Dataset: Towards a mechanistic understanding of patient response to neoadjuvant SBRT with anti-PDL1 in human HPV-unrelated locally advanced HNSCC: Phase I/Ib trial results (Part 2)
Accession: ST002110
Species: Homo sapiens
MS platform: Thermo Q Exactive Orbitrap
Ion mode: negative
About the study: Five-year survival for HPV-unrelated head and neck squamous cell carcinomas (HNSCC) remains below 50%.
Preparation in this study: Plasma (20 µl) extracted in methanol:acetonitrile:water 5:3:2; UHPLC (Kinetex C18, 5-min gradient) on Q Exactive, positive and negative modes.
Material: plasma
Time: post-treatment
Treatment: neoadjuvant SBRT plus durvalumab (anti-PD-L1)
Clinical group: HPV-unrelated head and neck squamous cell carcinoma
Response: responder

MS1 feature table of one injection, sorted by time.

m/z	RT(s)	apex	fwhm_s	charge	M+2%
161.912	233	1.6e4	10	-	-
730.697	233	1.3e4	12	-	-
315.900	233	1.3e4	5	-	-
712.686	233	1.0e4	10	-	-
241.217	233	9.6e3	2	-	-
338.795	233	3.5e4	14	-	-
337.796	233	3.3e4	13	-	-
98.965	233	1.4e4	17	-	-
306.857	234	1.9e4	9	-	-
411.887	234	1.9e4	8	-	-
273.883	234	1.1e4	7	-	-
80.010	234	1.2e4	9	-	-
285.083	234	1.4e5	18	-	-
184.954	234	1.4e5	10	-	-
196.894	234	4.3e4	10	-	-
339.796	234	2.2e4	13	-	-
412.886	234	1.8e4	10	-	-
123.066	234	1.0e4	4	-	-
217.853	235	1.1e5	9	-	-
340.796	235	4.9e4	14	-	-
294.993	235	4.6e4	11	-	-
214.859	235	4.6e4	9	-	-
272.883	235	4.4e4	16	-	-
218.852	235	2.9e4	10	-	-
273.942	235	2.8e4	10	-	-
162.019	235	1.6e4	18	-	-
291.946	235	1.3e4	7	-	-
413.887	235	1.1e4	8	-	-
372.808	235	1.1e4	2	-	-
78.958	235	1.1e5	24	-	-
138.889	235	6.6e4	13	-	-
234.819	235	4.0e4	6	-	-
344.005	235	3.3e4	17	-	-
140.964	235	2.4e4	10	-	-
176.935	235	2.0e4	15	-	-
185.954	235	1.5e4	9	-	-
264.952	235	1.5e4	14	-	-
199.170	235	1.4e4	10	-	-
117.003	235	1.3e4	21	-	-
236.817	235	1.3e4	6	-	-
176.894	235	1.1e4	5	-	-
414.887	236	2.6e4	8	-	-
526.761	236	2.1e4	23	-	-
169.833	236	1.7e4	11	-	-
244.939	236	1.5e4	11	-	-
199.850	236	1.5e4	7	-	-
84.020	236	1.3e4	2	-	-
350.996	236	1.0e4	2	-	-
290.945	236	9.5e4	11	-	-
342.798	236	2.0e4	9	-	-
408.888	236	1.6e4	7	-	-
312.901	236	9.9e3	5	-	-
292.837	236	2.8e4	7	-	-
316.779	236	2.4e4	7	-	-
293.997	236	1.2e4	9	-	-
312.948	236	1.1e4	4	-	-
180.841	236	1.0e4	5	-	-
115.989	237	1.9e4	24	-	-
416.889	237	9.5e3	3	-	-
440.860	237	6.3e4	23	-	-
568.772	237	6.3e4	24	-	-
158.949	237	8.8e3	2	-	-
190.842	238	1.7e4	13	-	-
153.867	238	1.5e4	10	-	-
167.836	238	1.5e4	8	-	-
157.061	238	1.1e4	8	-	-
153.029	238	7.4e3	2	-	-
235.820	238	1.1e4	5	-	-
66.016	239	6.3e4	23	-	-
131.060	239	1.0e4	11	-	-
219.088	239	1.0e4	3	-	-
231.087	239	1.0e4	4	-	-
145.013	239	9.2e3	4	-	-
410.886	239	8.7e3	4	-	-
95.979	239	5.6e4	39	-	-
226.830	239	2.4e4	10	-	-
312.927	239	1.6e4	17	-	-
315.899	239	9.2e3	2	-	-
143.898	240	9.2e3	2	-	-
187.888	240	2.9e4	28	-	-
142.978	240	1.0e4	6	-	-
350.996	240	9.9e3	2	-	-
66.010	240	1.2e4	10	-	-
521.982	240	1.1e4	14	-	-
83.032	241	4.0e4	27	-	-
92.032	241	5.0e4	28	-	-
330.033	241	1.0e4	8	-	-
88.039	241	8.8e3	6	-	-
93.027	242	4.4e4	24	-	-
190.888	242	4.3e4	31	-	-
164.010	242	3.8e4	23	-	-
184.889	242	2.4e4	26	-	-
291.083	242	2.3e4	19	-	-
147.055	242	2.0e4	20	-	-
189.888	242	1.9e4	24	-	-
204.088	242	1.6e4	16	-	-
125.899	242	1.6e4	10	-	-
176.082	242	1.5e4	16	-	-
285.942	242	1.3e4	16	-	-
103.029	242	1.2e4	9	-	-
